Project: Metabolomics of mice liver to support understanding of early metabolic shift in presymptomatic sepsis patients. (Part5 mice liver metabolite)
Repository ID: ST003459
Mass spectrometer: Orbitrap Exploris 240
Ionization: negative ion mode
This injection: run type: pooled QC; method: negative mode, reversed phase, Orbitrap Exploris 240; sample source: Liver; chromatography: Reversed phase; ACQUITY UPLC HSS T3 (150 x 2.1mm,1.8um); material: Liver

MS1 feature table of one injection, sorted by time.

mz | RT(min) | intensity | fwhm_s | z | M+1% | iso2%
169.899 | 2.12 | 7.7e4 | 8 | - | - | -
367.869 | 2.12 | 4.8e4 | 5 | - | - | -
262.087 | 2.12 | 3.9e4 | 3 | - | - | -
215.886 | 2.13 | 1.8e5 | 8 | - | - | -
223.918 | 2.13 | 1.6e5 | 7 | - | - | -
233.947 | 2.13 | 1.4e5 | 7 | 1 | 9 | -
334.880 | 2.13 | 7.8e4 | 7 | - | - | -
260.909 | 2.13 | 7.6e4 | 7 | - | - | -
179.928 | 2.13 | 7.4e4 | 7 | - | - | -
259.910 | 2.13 | 6.1e4 | 7 | - | - | -
225.915 | 2.13 | 5.6e4 | 8 | - | - | -
256.911 | 2.13 | 5.6e4 | 6 | - | - | -
264.912 | 2.13 | 4.6e4 | 5 | - | - | -
261.910 | 2.13 | 4.5e4 | 6 | - | - | -
422.896 | 2.14 | 5.9e4 | 4 | - | - | -
339.838 | 2.14 | 5.1e4 | 7 | - | - | -
537.808 | 2.14 | 3.9e4 | 4 | - | - | -
412.867 | 2.14 | 3.8e4 | 4 | - | - | -
244.130 | 2.15 | 1.9e5 | 4 | 1 | 9 | -
379.877 | 2.15 | 7.6e4 | 5 | - | - | -
369.848 | 2.15 | 6.4e4 | 4 | - | - | -
155.874 | 2.17 | 1.8e5 | 6 | - | - | -
157.872 | 2.17 | 1.3e5 | 6 | - | - | -
136.863 | 2.17 | 1.1e5 | 8 | - | - | -
256.955 | 2.17 | 6.7e4 | 8 | - | - | -
187.861 | 2.17 | 4.3e4 | 6 | - | - | -
183.848 | 2.18 | 4.8e4 | 6 | - | - | -
173.093 | 2.19 | 4.9e4 | 5 | - | - | -
341.984 | 2.20 | 1.0e5 | 4 | - | - | -
352.013 | 2.20 | 7.2e4 | 4 | - | - | -
343.981 | 2.20 | 6.0e4 | 4 | - | - | -
362.042 | 2.20 | 4.8e4 | 5 | - | - | -
179.842 | 2.23 | 3.8e4 | 49 | - | - | -
201.957 | 2.24 | 1.5e5 | 8 | - | - | -
157.968 | 2.24 | 8.5e4 | 7 | - | - | -
163.897 | 2.24 | 5.5e4 | 8 | - | - | -
144.923 | 2.28 | 2.4e5 | 6 | - | - | -
85.947 | 2.28 | 1.4e5 | 6 | - | - | -
119.908 | 2.28 | 1.3e5 | 6 | - | - | -
101.934 | 2.28 | 1.0e5 | 3 | - | - | -
115.921 | 2.28 | 8.2e4 | 6 | - | - | -
99.926 | 2.28 | 8.0e4 | 6 | - | - | -
134.895 | 2.28 | 7.2e4 | 3 | - | - | -
98.939 | 2.28 | 4.4e4 | 5 | - | - | -
148.044 | 2.33 | 2.4e5 | 4 | - | - | -
282.938 | 2.33 | 1.8e5 | 3 | - | - | -
272.909 | 2.33 | 1.6e5 | 4 | - | - | -
451.905 | 2.33 | 1.3e5 | 3 | - | - | -
360.954 | 2.33 | 1.3e5 | 4 | - | - | -
396.012 | 2.33 | 1.3e5 | 2 | - | - | -
293.975 | 2.33 | 1.3e5 | 4 | - | - | -
274.906 | 2.33 | 9.6e4 | 4 | - | - | -
248.976 | 2.33 | 8.5e4 | 4 | - | - | -
614.838 | 2.33 | 7.9e4 | 4 | - | - | -
308.885 | 2.33 | 7.2e4 | 3 | - | - | -
310.882 | 2.33 | 7.1e4 | 4 | - | - | -
199.805 | 2.33 | 6.9e4 | 38 | - | - | -
350.925 | 2.33 | 6.4e4 | 4 | - | - | -
122.894 | 2.33 | 6.1e4 | 90 | - | - | -
406.959 | 2.33 | 5.9e4 | 4 | - | - | -
103.920 | 2.33 | 5.5e4 | 95 | - | - | -
338.972 | 2.33 | 5.3e4 | 4 | - | - | -
301.982 | 2.33 | 5.1e4 | 4 | - | - | -
238.948 | 2.33 | 4.6e4 | 3 | - | - | -
203.890 | 2.33 | 4.4e4 | 7 | - | - | -
283.946 | 2.33 | 3.9e4 | 4 | - | - | -
213.918 | 2.33 | 3.8e4 | 5 | - | - | -
197.808 | 2.34 | 1.1e5 | 48 | - | - | -
195.811 | 2.34 | 1.1e5 | 16 | - | - | -
170.833 | 2.34 | 8.5e4 | 4 | - | - | -
168.836 | 2.34 | 5.2e4 | 7 | - | - | -
172.830 | 2.35 | 4.9e4 | 6 | - | - | -
102.934 | 2.39 | 7.1e4 | 19 | - | - | -
285.874 | 2.39 | 5.5e4 | 4 | - | - | -
145.941 | 2.39 | 4.5e4 | 10 | - | - | -
305.932 | 2.40 | 6.8e4 | 4 | - | - | -
295.903 | 2.40 | 5.9e4 | 4 | - | - | -
235.076 | 2.40 | 5.8e4 | 4 | - | - | -
115.004 | 2.40 | 5.2e4 | 4 | - | - | -
126.881 | 2.46 | 9.0e4 | 15 | - | - | -
187.861 | 2.46 | 4.6e4 | 6 | - | - | -
189.858 | 2.46 | 4.0e4 | 6 | - | - | -
258.182 | 2.47 | 1.1e5 | 4 | 1 | 13 | -
326.830 | 2.47 | 4.6e4 | 14 | - | - | -
183.848 | 2.47 | 4.3e4 | 6 | - | - | -
265.851 | 2.49 | 6.0e4 | 10 | - | - | -
219.845 | 2.50 | 2.1e5 | 107 | - | - | -
221.843 | 2.50 | 1.5e5 | 78 | - | - | -
163.847 | 2.52 | 2.6e5 | 52 | - | - | -
161.850 | 2.52 | 2.5e5 | 100 | - | - | -
209.834 | 2.52 | 2.1e5 | 109 | - | - | -
129.867 | 2.52 | 1.9e5 | 109 | - | - | -
189.871 | 2.52 | 1.5e5 | 109 | - | - | -
123.878 | 2.52 | 1.1e5 | 88 | - | - | -
228.846 | 2.52 | 8.1e4 | 49 | - | - | -
145.881 | 2.52 | 7.1e4 | 82 | - | - | -
203.844 | 2.52 | 4.2e4 | 36 | - | - | -
116.929 | 2.57 | 2.7e5 | 7 | - | - | -
119.908 | 2.57 | 7.4e4 | 8 | - | - | -
126.874 | 2.57 | 4.3e4 | 28 | - | - | -
101.934 | 2.57 | 4.2e4 | 8 | - | - | -
123.902 | 2.59 | 1.6e5 | 28 | - | - | -
210.958 | 2.61 | 1.6e5 | 3 | - | - | -
256.963 | 2.61 | 1.1e5 | 3 | - | - | -
212.973 | 2.61 | 5.2e4 | 3 | - | - | -
145.941 | 2.61 | 4.4e4 | 26 | - | - | -
298.906 | 2.62 | 2.8e5 | 4 | 1 | 8 | 65
218.939 | 2.62 | 2.7e5 | 4 | 1 | 7 | 31
228.968 | 2.62 | 2.7e5 | 4 | 1 | 6 | -
345.966 | 2.62 | 2.0e5 | 3 | - | - | -
309.990 | 2.62 | 1.7e5 | 4 | - | - | -
227.960 | 2.62 | 1.4e5 | 4 | - | - | -
292.871 | 2.62 | 1.4e5 | 4 | - | - | -
256.894 | 2.62 | 1.2e5 | 4 | - | - | -
208.910 | 2.62 | 1.1e5 | 4 | - | - | -
234.934 | 2.62 | 1.1e5 | 4 | - | - | -
244.963 | 2.62 | 1.1e5 | 4 | - | - | -
262.015 | 2.62 | 1.0e5 | 4 | - | - | -
290.010 | 2.62 | 9.1e4 | 4 | - | - | -
275.907 | 2.62 | 8.8e4 | 4 | - | - | -
347.963 | 2.62 | 8.2e4 | 3 | - | - | -
381.943 | 2.62 | 8.0e4 | 3 | - | - | -
210.907 | 2.62 | 7.0e4 | 4 | - | - | -
244.004 | 2.62 | 6.2e4 | 5 | - | - | -
260.934 | 2.62 | 6.2e4 | 4 | - | - | -
385.891 | 2.62 | 6.1e4 | 4 | - | - | -
311.883 | 2.62 | 5.9e4 | 4 | - | - | -
250.905 | 2.62 | 5.8e4 | 4 | - | - | -
330.917 | 2.62 | 5.6e4 | 4 | - | - | -
383.940 | 2.62 | 4.7e4 | 3 | - | - | -
313.880 | 2.62 | 4.4e4 | 4 | - | - | -
340.945 | 2.62 | 4.3e4 | 4 | - | - | -
322.940 | 2.62 | 4.2e4 | 5 | - | - | -
217.931 | 2.64 | 1.2e5 | 4 | - | - | -
257.819 | 2.64 | 8.7e4 | 27 | - | - | -
255.822 | 2.64 | 8.4e4 | 47 | - | - | -
373.890 | 2.64 | 6.7e4 | 4 | - | - | -
253.908 | 2.64 | 6.5e4 | 4 | - | - | -
312.911 | 2.64 | 6.1e4 | 4 | - | - | -
348.888 | 2.64 | 5.2e4 | 4 | - | - | -
219.928 | 2.64 | 4.2e4 | 4 | - | - | -
134.865 | 2.65 | 3.0e5 | 5 | - | - | -
157.872 | 2.65 | 1.4e5 | 5 | - | - | -
136.863 | 2.65 | 1.2e5 | 5 | - | - | -
144.923 | 2.70 | 2.4e5 | 3 | - | - | -
173.926 | 2.70 | 2.1e5 | 4 | - | - | -
85.947 | 2.70 | 1.4e5 | 3 | - | - | -
119.907 | 2.70 | 1.2e5 | 3 | - | - | -
165.844 | 2.70 | 9.3e4 | 52 | - | - | -
101.934 | 2.70 | 8.5e4 | 3 | - | - | -
115.921 | 2.70 | 8.5e4 | 3 | - | - | -
99.926 | 2.70 | 8.0e4 | 3 | - | - | -
134.895 | 2.70 | 6.5e4 | 3 | - | - | -
295.882 | 2.70 | 5.4e4 | 11 | - | - | -
130.936 | 2.70 | 5.1e4 | 10 | - | - | -
171.947 | 2.70 | 4.9e4 | 3 | - | - | -
163.897 | 2.70 | 4.9e4 | 3 | - | - | -
121.904 | 2.70 | 4.8e4 | 5 | - | - | -
158.939 | 2.70 | 4.0e4 | 8 | - | - | -
102.934 | 2.72 | 7.2e4 | 5 | - | - | -
216.870 | 2.72 | 4.0e4 | 29 | - | - | -
151.897 | 2.72 | 3.9e4 | 13 | - | - | -
148.879 | 2.75 | 1.1e5 | 120 | - | - | -
267.146 | 2.77 | 6.9e4 | 5 | - | - | -
310.932 | 2.85 | 6.4e4 | 5 | - | - | -
285.931 | 2.85 | 5.7e4 | 5 | - | - | -
291.920 | 2.86 | 9.7e4 | 5 | - | - | -
365.942 | 2.86 | 5.4e4 | 5 | - | - | -
325.900 | 2.86 | 4.6e4 | 5 | - | - | -
323.903 | 2.86 | 4.1e4 | 5 | - | - | -
230.843 | 2.89 | 5.8e4 | 52 | - | - | -
143.884 | 2.90 | 1.0e5 | 109 | - | - | -
285.853 | 2.90 | 5.5e4 | 8 | - | - | -
116.928 | 2.91 | 2.9e5 | 6 | - | - | -
283.856 | 2.91 | 8.3e4 | 31 | - | - | -
157.863 | 2.91 | 5.6e4 | 100 | - | - | -
210.879 | 2.93 | 7.5e4 | 83 | - | - | -
265.890 | 2.95 | 1.1e5 | 92 | - | - | -
263.071 | 2.95 | 7.2e4 | 4 | - | - | -
101.934 | 2.95 | 4.7e4 | 8 | - | - | -
116.928 | 3.03 | 2.8e5 | 7 | - | - | -
102.934 | 3.04 | 8.6e4 | 29 | - | - | -
134.865 | 3.05 | 2.4e5 | 8 | - | - | -
465.787 | 3.05 | 1.3e5 | 93 | - | - | -
463.794 | 3.05 | 4.7e4 | 83 | - | - | -
136.863 | 3.06 | 8.7e4 | 9 | - | - | -
332.031 | 3.07 | 7.1e4 | 5 | - | - | -
322.003 | 3.07 | 7.0e4 | 5 | - | - | -
311.974 | 3.09 | 5.9e4 | 5 | - | - | -
117.936 | 3.09 | 4.6e4 | 87 | - | - | -
123.902 | 3.10 | 1.9e5 | 59 | - | - | -
303.913 | 3.10 | 1.0e5 | 79 | - | - | -
240.872 | 3.10 | 6.0e4 | 65 | - | - | -
219.863 | 3.11 | 2.2e5 | 109 | - | - | -
119.908 | 3.11 | 7.4e4 | 7 | - | - | -
309.856 | 3.14 | 5.5e4 | 82 | - | - | -
317.937 | 3.16 | 1.1e5 | 4 | - | - | -
319.934 | 3.16 | 6.1e4 | 5 | - | - | -
327.966 | 3.16 | 4.6e4 | 4 | - | - | -
216.871 | 3.20 | 4.1e4 | 47 | - | - | -
117.929 | 3.20 | 4.0e4 | 127 | - | - | -
466.792 | 3.25 | 3.9e4 | 92 | - | - | -
187.874 | 3.28 | 2.4e5 | 109 | - | - | -
85.947 | 3.28 | 1.4e5 | 3 | - | - | -
119.908 | 3.28 | 1.1e5 | 3 | - | - | -
352.853 | 3.28 | 8.9e4 | 71 | - | - | -
242.887 | 3.28 | 7.7e4 | 92 | - | - | -
101.934 | 3.28 | 7.1e4 | 4 | - | - | -
99.926 | 3.28 | 6.8e4 | 4 | - | - | -
115.921 | 3.28 | 5.6e4 | 3 | - | - | -
163.897 | 3.28 | 4.7e4 | 4 | - | - | -
134.895 | 3.28 | 4.3e4 | 4 | - | - | -
242.078 | 3.32 | 4.4e4 | 4 | - | - | -
276.102 | 3.32 | 4.0e4 | 5 | - | - | -
249.091 | 3.36 | 1.2e5 | 6 | - | - | -
220.909 | 3.36 | 7.7e4 | 79 | - | - | -
267.887 | 3.37 | 4.1e4 | 80 | - | - | -
195.907 | 3.37 | 4.1e4 | 83 | - | - | -
173.987 | 3.39 | 7.1e4 | 5 | - | - | -
159.860 | 3.40 | 3.9e4 | 69 | - | - | -
116.929 | 3.41 | 3.0e5 | 8 | - | - | -
91.912 | 3.41 | 9.2e4 | 102 | - | - | -
171.879 | 3.41 | 5.0e4 | 59 | - | - | -
119.907 | 3.45 | 9.2e4 | 3 | - | - | -
102.934 | 3.46 | 7.7e4 | 16 | - | - | -
244.130 | 3.49 | 9.9e4 | 5 | - | - | -
453.786 | 3.50 | 7.3e4 | 78 | - | - | -
611.718 | 3.51 | 4.2e4 | 57 | - | - | -
657.717 | 3.51 | 3.9e4 | 51 | - | - | -
116.928 | 3.53 | 2.9e5 | 5 | - | - | -
293.885 | 3.53 | 1.5e5 | 81 | - | - | -
213.873 | 3.53 | 1.4e5 | 109 | - | - | -
203.104 | 3.54 | 4.7e4 | 5 | - | - | -
173.093 | 3.55 | 2.3e5 | 5 | 1 | 10 | -
199.899 | 3.56 | 2.1e5 | 120 | - | - | -
188.056 | 3.61 | 2.1e5 | 5 | 1 | 10 | -
123.902 | 3.69 | 1.7e5 | 8 | - | - | -
119.907 | 3.69 | 1.1e5 | 3 | - | - | -
101.934 | 3.69 | 7.6e4 | 3 | - | - | -
115.921 | 3.69 | 5.5e4 | 5 | - | - | -
99.926 | 3.69 | 5.2e4 | 3 | - | - | -
163.897 | 3.69 | 4.8e4 | 5 | - | - | -
134.895 | 3.69 | 4.6e4 | 11 | - | - | -
307.856 | 3.71 | 1.7e5 | 112 | - | - | -
554.124 | 3.71 | 1.0e5 | 6 | 1 | 25 | 13
102.934 | 3.71 | 8.2e4 | 20 | - | - | -
511.793 | 3.73 | 1.5e5 | 93 | - | - | -
656.715 | 3.73 | 1.3e5 | 67 | - | - | -
498.785 | 3.73 | 5.9e4 | 71 | - | - | -
145.941 | 3.73 | 5.1e4 | 11 | - | - | -
192.929 | 3.74 | 4.8e4 | 106 | - | - | -
500.785 | 3.74 | 4.8e4 | 80 | 1 | 23 | -
163.941 | 3.75 | 2.6e5 | 102 | - | - | -
153.913 | 3.75 | 1.8e5 | 120 | - | - | -
275.919 | 3.75 | 1.1e5 | 79 | - | - | -
226.900 | 3.75 | 8.5e4 | 82 | - | - | -
455.758 | 3.75 | 4.4e4 | 55 | - | - | -
104.929 | 3.75 | 4.0e4 | 175 | - | - | -
244.130 | 3.76 | 2.5e5 | 5 | 1 | 11 | -
169.907 | 3.76 | 8.0e4 | 118 | - | - | -
167.021 | 3.78 | 1.8e5 | 6 | - | - | -
165.005 | 3.78 | 1.2e5 | 5 | - | - | -
123.878 | 3.78 | 1.0e5 | 21 | - | - | -
496.790 | 3.81 | 6.1e4 | 94 | - | - | -
342.997 | 3.83 | 1.2e5 | 4 | - | - | -
264.981 | 3.83 | 1.1e5 | 4 | - | - | -
360.099 | 3.83 | 7.8e4 | 3 | - | - | -
596.882 | 3.83 | 7.0e4 | 4 | 1 | 31 | -
254.952 | 3.83 | 6.4e4 | 4 | - | - | -
389.003 | 3.83 | 5.8e4 | 4 | - | - | -
433.948 | 3.83 | 5.6e4 | 4 | - | - | -
231.020 | 3.83 | 5.2e4 | 4 | - | - | -
266.978 | 3.83 | 3.9e4 | 4 | - | - | -
276.018 | 3.84 | 1.1e5 | 5 | - | - | -
392.945 | 3.84 | 4.1e4 | 4 | - | - | -
332.969 | 3.84 | 3.9e4 | 4 | - | - | -
148.919 | 3.88 | 5.2e4 | 125 | - | - | -
179.936 | 3.89 | 1.7e5 | 133 | - | - | -
155.910 | 3.93 | 6.0e4 | 119 | - | - | -
119.907 | 3.93 | 5.1e4 | 7 | - | - | -
133.907 | 3.94 | 1.2e5 | 133 | - | - | -
130.936 | 3.94 | 4.4e4 | 5 | - | - | -
99.926 | 3.94 | 3.9e4 | 7 | - | - | -
102.934 | 3.95 | 8.0e4 | 68 | - | - | -
205.936 | 3.95 | 5.6e4 | 127 | - | - | -
136.863 | 4.00 | 1.2e5 | 9 | - | - | -
248.887 | 4.00 | 4.6e4 | 7 | - | - | -
308.864 | 4.00 | 4.6e4 | 10 | - | - | -
98.907 | 4.00 | 4.2e4 | 9 | - | - | -
606.944 | 4.01 | 1.2e5 | 4 | 1 | 28 | -
276.052 | 4.01 | 9.0e4 | 4 | - | - | -
403.008 | 4.01 | 5.8e4 | 6 | - | - | -
432.011 | 4.01 | 5.4e4 | 5 | - | - | -
153.900 | 4.01 | 5.0e4 | 7 | - | - | -
145.941 | 4.01 | 4.9e4 | 16 | - | - | -
275.044 | 4.03 | 2.9e5 | 4 | - | - | -
426.230 | 4.03 | 2.5e5 | 4 | 1 | 17 | -
353.060 | 4.03 | 2.1e5 | 4 | 1 | 10 | -
331.078 | 4.03 | 1.9e5 | 4 | 1 | 13 | -
241.083 | 4.03 | 1.6e5 | 4 | - | - | -
399.065 | 4.03 | 1.5e5 | 4 | 1 | 12 | -
444.011 | 4.03 | 1.5e5 | 4 | 1 | 24 | -
494.218 | 4.03 | 1.4e5 | 3 | - | - | -
379.218 | 4.03 | 9.7e4 | 4 | - | - | -
277.041 | 4.03 | 9.3e4 | 4 | - | - | -
265.015 | 4.03 | 9.1e4 | 4 | - | - | -
231.054 | 4.03 | 7.3e4 | 4 | - | - | -
294.088 | 4.03 | 7.2e4 | 4 | - | - | -
298.050 | 4.03 | 7.1e4 | 4 | - | - | -
425.224 | 4.03 | 6.1e4 | 4 | - | - | -
343.031 | 4.03 | 6.0e4 | 4 | 1 | 38 | 37
283.077 | 4.03 | 5.7e4 | 4 | - | - | -
448.212 | 4.03 | 5.3e4 | 3 | - | - | -
302.989 | 4.03 | 5.0e4 | 4 | - | - | -
336.235 | 4.03 | 4.8e4 | 3 | - | - | -
370.196 | 4.03 | 4.7e4 | 3 | - | - | -
302.063 | 4.03 | 4.3e4 | 4 | - | - | -
286.081 | 4.04 | 2.2e5 | 5 | 1 | 9 | 12
284.066 | 4.04 | 1.3e5 | 4 | - | - | -
187.109 | 4.04 | 1.2e5 | 5 | - | - | -
128.878 | 4.04 | 8.3e4 | 7 | - | - | -
187.861 | 4.04 | 6.8e4 | 7 | - | - | -
267.012 | 4.04 | 5.0e4 | 4 | - | - | -
339.839 | 4.04 | 4.8e4 | 6 | - | - | -
189.858 | 4.04 | 4.0e4 | 7 | - | - | -
274.037 | 4.04 | 3.9e4 | 4 | - | - | -
134.988 | 4.05 | 8.2e4 | 142 | - | - | -
170.833 | 4.05 | 5.3e4 | 12 | - | - | -
100.934 | 4.09 | 2.5e5 | 4 | - | - | -
116.928 | 4.09 | 2.4e5 | 4 | - | - | -
123.902 | 4.09 | 1.9e5 | 40 | - | - | -
141.912 | 4.09 | 6.0e4 | 134 | - | - | -
210.879 | 4.09 | 5.5e4 | 7 | - | - | -
238.875 | 4.10 | 1.5e5 | 7 | - | - | -
223.902 | 4.10 | 1.4e5 | 119 | - | - | -
119.907 | 4.10 | 4.8e4 | 5 | - | - | -
252.916 | 4.11 | 9.0e4 | 79 | - | - | -
116.929 | 4.14 | 2.3e5 | 11 | - | - | -
512.794 | 4.14 | 4.0e4 | 63 | - | - | -
101.941 | 4.15 | 2.1e5 | 92 | - | - | -
233.931 | 4.15 | 1.9e5 | 120 | - | - | -
122.894 | 4.15 | 6.2e4 | 33 | - | - | -
203.889 | 4.15 | 6.0e4 | 8 | - | - | -
320.865 | 4.16 | 4.0e4 | 10 | - | - | -
348.859 | 4.17 | 2.1e5 | 97 | - | - | -
143.935 | 4.17 | 1.8e5 | 19 | - | - | -
332.969 | 4.17 | 1.0e5 | 6 | - | - | -
166.051 | 4.17 | 6.0e4 | 11 | - | - | -
370.162 | 4.17 | 5.7e4 | 4 | - | - | -
106.944 | 4.17 | 4.1e4 | 10 | - | - | -
321.015 | 4.18 | 2.6e5 | 5 | 1 | 11 | -
304.869 | 4.18 | 2.2e5 | 102 | - | - | -
350.070 | 4.18 | 2.0e5 | 4 | 1 | 17 | 35
358.104 | 4.18 | 1.7e5 | 3 | 1 | 20 | -
596.882 | 4.18 | 1.6e5 | 6 | 1 | 28 | 8
445.188 | 4.18 | 1.6e5 | 3 | - | - | -
273.015 | 4.18 | 1.4e5 | 5 | - | - | -
266.978 | 4.18 | 1.3e5 | 5 | - | - | -
254.952 | 4.18 | 1.2e5 | 6 | - | - | -
287.987 | 4.18 | 9.7e4 | 5 | - | - | -
681.971 | 4.18 | 9.3e4 | 4 | 1 | 34 | -
256.948 | 4.18 | 8.8e4 | 5 | - | - | -
292.000 | 4.18 | 8.7e4 | 5 | - | - | -
103.920 | 4.18 | 8.4e4 | 19 | - | - | -
404.109 | 4.18 | 8.3e4 | 3 | - | - | -
377.089 | 4.18 | 7.3e4 | 4 | - | - | -
89.941 | 4.18 | 6.7e4 | 5 | - | - | -
87.925 | 4.18 | 6.6e4 | 10 | - | - | -
523.032 | 4.18 | 6.4e4 | 4 | - | - | -
608.122 | 4.18 | 6.3e4 | 3 | - | - | -
464.063 | 4.18 | 6.3e4 | 5 | - | - | -
317.021 | 4.18 | 6.0e4 | 4 | - | - | -
290.929 | 4.18 | 5.1e4 | 6 | - | - | -
538.876 | 4.18 | 4.9e4 | 7 | - | - | -
229.025 | 4.18 | 4.6e4 | 4 | - | - | -
396.076 | 4.18 | 4.5e4 | 3 | - | - | -
319.036 | 4.18 | 3.9e4 | 3 | - | - | -
431.954 | 4.18 | 3.9e4 | 5 | - | - | -
428.087 | 4.20 | 2.7e5 | 5 | 1 | 20 | -
265.989 | 4.20 | 2.4e5 | 5 | - | - | -
220.991 | 4.20 | 2.0e5 | 5 | - | - | -
284.025 | 4.20 | 2.0e5 | 5 | - | - | -
559.181 | 4.20 | 9.0e4 | 3 | - | - | -
392.945 | 4.20 | 8.9e4 | 6 | 1 | 16 | 20
421.948 | 4.20 | 7.5e4 | 5 | - | - | -
373.076 | 4.20 | 7.3e4 | 3 | - | - | -
306.080 | 4.20 | 7.2e4 | 3 | - | - | -
222.988 | 4.20 | 7.1e4 | 5 | - | - | -
267.986 | 4.20 | 6.9e4 | 5 | - | - | -
299.007 | 4.20 | 6.6e4 | 5 | - | - | -
387.943 | 4.20 | 6.1e4 | 5 | 1 | 27 | -
146.931 | 4.20 | 5.9e4 | 35 | - | - | -
363.107 | 4.20 | 5.7e4 | 3 | - | - | -
377.151 | 4.20 | 5.4e4 | 3 | - | - | -
257.957 | 4.20 | 4.9e4 | 4 | - | - | -
344.005 | 4.20 | 4.4e4 | 3 | - | - | -
852.299 | 4.20 | 4.3e4 | 3 | - | - | -
423.948 | 4.20 | 4.2e4 | 5 | - | - | -
246.056 | 4.20 | 4.2e4 | 6 | - | - | -
579.879 | 4.20 | 4.1e4 | 5 | - | - | -
